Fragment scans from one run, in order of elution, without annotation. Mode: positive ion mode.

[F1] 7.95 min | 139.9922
51.0800 5
54.9487 6
55.0309 10
57.9368 27
58.0671 65
69.0721 7
70.0672 15
74.0203 5
83.0626 33
97.0783 6
116.9755 100

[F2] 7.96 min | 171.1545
55.0561 21
72.0465 91
83.0880 30
89.0735 84
95.0227 3
100.1152 3
134.9494 3
171.1543 100

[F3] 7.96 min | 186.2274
57.0718 8
74.0986 6
100.9700 8
115.9575 8
116.9553 6
116.9755 4
117.9628 7
118.9710 15
118.9788 3
119.9787 20
130.1627 18
133.9692 3
163.9688 4
186.2272 100

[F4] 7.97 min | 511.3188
55.0561 17
57.0718 11
67.0563 11
69.0719 28
81.0723 16
83.0880 14
95.0885 12
97.1042 10
98.9871 26
104.1103 10
121.1047 8
149.1007 10
155.0151 11
339.2989 100

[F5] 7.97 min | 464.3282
55.0561 16
67.0564 20
69.0718 11
81.0723 20
84.0832 23
95.0885 20
98.9872 16
151.0798 32
155.0147 11
165.0953 12
292.3085 80
310.3194 63
446.3116 40
464.3250 100

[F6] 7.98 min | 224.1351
56.9442 18
58.0671 15
72.9393 19
79.0566 22
93.0727 70
97.9717 22
113.9671 96
121.0684 23
131.9782 21
141.9628 52
159.9740 69
165.0594 33
200.9785 13
224.1346 100

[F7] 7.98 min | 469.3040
57.0354 14
57.0717 10
62.0621 9
69.0720 8
71.0877 8
83.0882 6
95.0886 8
97.1041 10
98.9871 100
155.0150 95
173.0265 18
229.0539 24
327.2994 19
328.3030 18

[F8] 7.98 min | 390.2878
81.0722 4
109.1043 4
121.0684 10
136.0922 13
137.0639 8
137.1001 12
138.0715 6
164.0880 30
165.0958 100
177.0961 9
205.1285 8
344.2811 6
372.2764 11
390.2874 75

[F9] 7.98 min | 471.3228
57.0354 6
57.0718 14
71.0876 10
75.0463 25
82.8717 2
83.0878 3
85.1036 7
98.9871 100
130.9725 2
155.0149 6
173.0264 33
299.3037 8
397.2824 4

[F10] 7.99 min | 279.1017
57.0718 5
67.0562 3
95.0521 2
95.0883 2
104.0267 2
124.0910 4
149.0278 47
173.0569 8
201.0522 29
204.0495 3
219.0638 34
220.1635 2
279.1013 100

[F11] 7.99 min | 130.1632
57.0718 9
74.0257 3
74.0986 12
78.0010 14
84.0834 2
87.0067 69
88.1147 42
96.0123 3
112.9703 1
113.9671 13
130.1630 100

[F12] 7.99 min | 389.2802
55.0560 13
69.0719 15
81.0723 15
107.0889 8
137.1001 8
149.1008 17
165.0959 100
177.0963 10
191.1123 12
203.1125 12
205.1286 12
343.2729 10
371.2687 29
389.2793 15

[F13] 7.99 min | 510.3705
57.0719 4
60.0828 14
86.0990 53
95.0883 5
98.9871 5
104.1101 100
125.0040 23
125.0119 5
149.1006 34
151.0800 6
165.0957 5
184.0789 88
339.2979 4
510.3683 32

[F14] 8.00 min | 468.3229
57.0718 20
62.0620 27
67.0564 5
71.0877 12
81.0726 5
85.1034 6
95.0884 9
98.9871 10
134.9182 5
142.0309 5
155.0152 5
296.3024 11
327.2988 100
464.0810 5

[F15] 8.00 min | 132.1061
69.0719 6
79.0012 4
86.0990 100
88.0068 39
89.0046 28
97.0125 16
98.0102 9
115.9678 8
117.9631 3
132.1058 4

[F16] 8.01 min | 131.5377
69.0719 6
79.0011 4
86.0990 100
87.0066 5
88.0068 57
89.1180 3
97.0125 24
115.9675 10
116.9753 5

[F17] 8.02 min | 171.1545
55.0561 24
72.0466 100
83.0880 31
89.0736 92
91.9830 3
112.9757 4
125.1504 3
135.0987 3
171.1542 96

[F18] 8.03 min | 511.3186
55.0562 17
57.0718 9
67.0563 12
69.0720 25
81.0722 15
83.0879 17
86.0989 14
95.0883 15
98.9871 22
104.1101 26
155.0150 13
184.0789 27
339.2993 100
475.2978 9

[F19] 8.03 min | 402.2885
95.0884 6
107.0523 4
107.0884 4
122.0762 7
123.0840 10
150.0719 17
151.0799 100
152.0879 4
163.0804 3
164.0879 4
189.0960 5
191.1123 17
384.2765 9
402.2879 72

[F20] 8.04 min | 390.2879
109.1046 5
121.0686 9
136.0925 14
137.0634 4
137.1002 12
149.1007 4
164.0881 39
165.0959 100
166.1002 3
177.0966 4
205.1283 8
344.2801 7
372.2763 11
390.2875 85

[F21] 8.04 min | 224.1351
56.9441 21
72.9392 17
79.0566 21
91.0568 17
93.0727 68
97.9717 23
113.9671 84
121.0684 20
131.9780 19
141.9629 41
155.9794 14
159.9737 43
165.0594 43
224.1347 100

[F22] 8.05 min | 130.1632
57.0718 10
74.0259 2
74.0986 12
74.9998 1
78.0011 15
84.0833 2
86.0089 4
86.0989 3
87.0067 63
88.1147 49
96.0120 2
113.9670 12
130.1630 100

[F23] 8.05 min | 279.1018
57.0717 3
66.9119 2
80.9343 2
95.0521 2
124.0906 2
149.0277 45
171.0444 2
173.0568 6
201.0525 31
204.0500 3
219.0634 37
279.1013 100

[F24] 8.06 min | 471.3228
57.0354 9
57.0718 11
59.0767 3
71.0876 12
75.0463 29
85.1037 6
98.9871 100
142.9118 3
155.0151 10
165.8998 3
173.0262 25
299.3027 7
321.8971 3
458.3837 4

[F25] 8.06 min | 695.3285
128.0417 4
187.8710 4
249.8211 4
365.3323 4
431.2348 9
444.2402 5
445.2530 10
489.2421 8
495.4554 4
503.2565 5
504.2660 10
563.2816 25
605.2921 17
695.3284 100

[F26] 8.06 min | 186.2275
57.0718 8
59.9424 3
74.0986 5
100.9700 6
115.9574 3
116.9552 7
116.9754 4
118.9711 18
118.9795 3
119.9788 20
130.1633 16
133.9686 3
163.9697 4
186.2273 100

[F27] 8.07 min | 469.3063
54.0062 3
55.0561 4
57.0354 11
57.0717 7
69.0718 8
71.0876 4
83.0880 7
98.9872 97
155.0151 100
173.0258 14
182.1746 4
229.0544 11

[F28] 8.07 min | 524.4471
69.0720 7
81.0723 21
95.0883 13
109.1045 10
137.1006 6
149.1009 8
163.1163 7
165.0959 100
177.0966 7
191.1120 5
205.1282 11
291.2788 6
425.3545 11
443.3646 70

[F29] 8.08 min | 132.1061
69.0719 6
72.0830 2
79.9990 2
86.0990 100
88.0069 29
89.0046 17
97.0125 12
98.0103 8
115.9678 6
116.9757 2

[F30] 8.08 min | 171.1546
55.0561 18
72.0466 97
83.0879 25
89.0735 100
100.1152 5
113.1106 7
119.9321 4
157.8927 3
171.1542 88

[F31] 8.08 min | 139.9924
55.0311 12
57.9368 25
58.0671 100
58.9684 6
69.0720 14
70.0673 22
72.0831 10
73.9451 6
83.0628 42
97.0783 6
116.9756 82
118.0163 6

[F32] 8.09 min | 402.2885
81.0723 3
95.0883 6
122.0761 7
123.0841 9
135.0845 5
150.0722 18
151.0800 100
152.0872 5
177.0966 3
191.1123 17
206.1349 3
373.7274 3
384.2757 6
402.2885 76

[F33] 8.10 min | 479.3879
67.0562 9
69.0721 9
81.0723 21
84.0832 7
95.0884 17
109.1046 10
123.1201 7
137.1002 9
149.1005 12
163.1166 11
165.0959 100
177.0960 8
205.1280 15
443.3655 27

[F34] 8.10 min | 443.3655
55.0561 7
67.0564 7
69.0721 8
81.0723 22
95.0883 15
109.1046 16
123.1204 8
137.1001 11
149.1001 11
163.1171 10
165.0959 100
177.0959 10
205.1282 8
443.3662 18

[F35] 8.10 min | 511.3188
55.0562 25
57.0718 20
67.0564 13
69.0720 37
71.0877 12
81.0724 21
83.0882 18
95.0882 24
97.1042 11
98.9874 25
155.0150 12
313.2827 17
314.2857 15
339.2991 100

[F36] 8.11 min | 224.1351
56.9441 20
58.0671 17
79.0565 22
91.0570 20
93.0727 75
97.9717 27
113.9672 89
121.0686 24
131.9784 19
141.9629 42
155.9798 17
159.9741 47
165.0598 39
224.1349 100

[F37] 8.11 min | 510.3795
57.0718 45
67.0564 12
69.0721 12
71.0877 36
81.0724 22
83.0881 16
85.1035 18
95.0884 25
109.1047 13
149.1005 12
165.0957 40
239.2437 27
313.2829 100
331.2947 25

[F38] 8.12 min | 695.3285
430.2289 4
431.2352 8
444.2450 2
445.2506 11
459.2706 2
489.2382 6
503.2591 5
504.2679 7
563.2818 100
695.3281 43

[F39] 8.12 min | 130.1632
57.0719 9
74.0258 3
74.0987 12
78.0012 9
84.0832 2
86.0091 2
86.0991 2
87.0067 51
88.1147 42
96.0124 5
112.9702 1
113.9671 9
130.1630 100

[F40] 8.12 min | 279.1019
67.0561 2
81.0722 3
95.0882 2
103.9704 2
105.0731 3
108.0477 3
117.0738 4
124.0907 4
133.8331 2
149.0278 41
196.8053 2
201.0524 28
219.0633 46
279.1014 100

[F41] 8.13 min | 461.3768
55.0562 5
67.0563 7
69.0720 9
81.0722 19
95.0884 15
109.1045 12
123.1207 6
137.1003 8
149.1005 13
163.1165 8
165.0960 100
177.0964 10
205.1281 11
443.3646 16

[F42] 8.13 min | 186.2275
57.0718 11
59.9425 5
60.9400 3
100.9700 5
115.9575 5
116.9754 2
117.9633 2
117.9833 3
118.9710 13
119.9788 14
121.9693 3
130.1630 16
163.9697 3
186.2273 100

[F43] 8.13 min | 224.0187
56.9442 27
58.0671 20
79.0566 28
91.0569 22
93.0727 89
97.9717 29
113.9672 100
121.0685 29
131.9784 21
141.9629 49
155.9796 19
159.9740 64
165.0596 44
200.9783 17

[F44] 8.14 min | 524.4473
69.0720 7
81.0723 21
86.0989 7
95.0885 15
109.1044 12
149.1003 10
163.1164 7
165.0959 100
177.0962 8
184.0789 20
191.1131 7
205.1290 14
425.3524 12
443.3647 73

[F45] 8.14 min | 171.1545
55.0562 22
57.0449 2
72.0466 100
83.0879 25
89.0736 92
100.1152 7
165.1312 4
171.1541 95

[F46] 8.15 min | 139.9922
55.0311 8
57.9367 22
58.0671 100
69.0720 16
70.0672 17
83.0629 38
97.0784 6
116.9755 82

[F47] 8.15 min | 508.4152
67.0563 12
69.0721 13
81.0723 26
95.0884 23
109.1043 14
123.1206 8
137.0641 11
137.1365 9
151.0800 31
165.0960 46
167.0753 55
189.0966 12
427.3270 19
445.3445 100

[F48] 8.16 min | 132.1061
69.0721 7
86.0990 100
88.0069 33
89.0046 17
97.0125 11
98.0102 8
115.9675 6
117.9632 3
132.1055 3

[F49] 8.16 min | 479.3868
81.0723 6
95.0883 6
109.1044 8
121.0683 4
136.0925 6
137.1007 9
164.0883 18
165.0960 100
166.0996 15
191.1122 4
205.1286 6
443.3621 9
461.3706 8
479.3826 13

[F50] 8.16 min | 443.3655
55.0563 6
69.0720 15
81.0722 21
83.0878 6
95.0883 16
116.8768 6
119.0897 8
121.1049 7
137.1005 9
149.1003 16
165.0960 100
177.0971 9
252.0485 7
443.3643 19

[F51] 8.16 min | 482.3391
55.0562 4
57.0354 10
57.0718 28
67.0563 5
69.0721 4
71.0876 17
81.0722 6
83.0880 4
85.1037 11
95.0885 9
97.1041 5
109.1045 7
310.3205 3
341.3147 100

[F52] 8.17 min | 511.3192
55.0561 15
57.0354 8
57.0718 12
67.0563 11
69.0720 31
81.0722 17
83.0881 20
95.0884 17
97.1040 11
98.9872 24
109.1043 9
155.0148 12
339.2992 100
475.2949 8

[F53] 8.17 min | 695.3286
430.2268 4
431.2365 8
445.2517 11
459.2671 2
489.2441 5
503.2584 4
504.2651 7
563.2821 100
695.3286 40

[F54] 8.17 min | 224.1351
56.9442 20
58.0672 14
72.9393 19
79.0567 22
91.0569 19
93.0727 73
97.9718 24
113.9672 100
121.0684 23
131.9782 17
141.9629 46
159.9739 55
165.0596 43
224.1348 95

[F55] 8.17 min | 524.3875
60.0828 6
71.0751 2
81.0722 3
86.0990 28
95.0884 2
104.1100 3
125.0036 18
165.0959 10
184.0789 100
387.3004 7
425.3537 2
443.3636 4
524.3868 3

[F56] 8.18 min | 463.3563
67.0564 13
69.0719 21
81.0723 42
95.0884 31
109.1045 20
151.0799 93
165.0959 77
166.0995 15
167.0754 100
191.1119 17
203.1124 17
427.3302 31
445.3414 68
463.3507 14

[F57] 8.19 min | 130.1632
57.0718 9
74.0259 3
74.0986 11
78.0011 12
84.0833 1
86.0087 2
87.0067 54
88.1147 43
96.0122 4
111.9717 1
113.9669 9
130.1630 100

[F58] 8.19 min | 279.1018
57.0719 3
91.0568 2
94.9198 2
97.0894 2
117.0731 2
149.0279 32
173.0569 5
184.9793 2
201.0524 27
219.0633 38
279.1013 100

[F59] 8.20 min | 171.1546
55.0562 16
56.9710 2
72.0466 100
82.9295 3
83.0879 27
85.9249 3
89.0736 86
100.1155 6
171.1543 86

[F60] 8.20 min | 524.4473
60.0828 6
86.0990 34
95.0883 3
98.9871 2
104.1102 4
125.0037 24
165.0959 6
184.0789 100
387.3000 5

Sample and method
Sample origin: Mus musculus
Mass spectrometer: Q Exactive
Data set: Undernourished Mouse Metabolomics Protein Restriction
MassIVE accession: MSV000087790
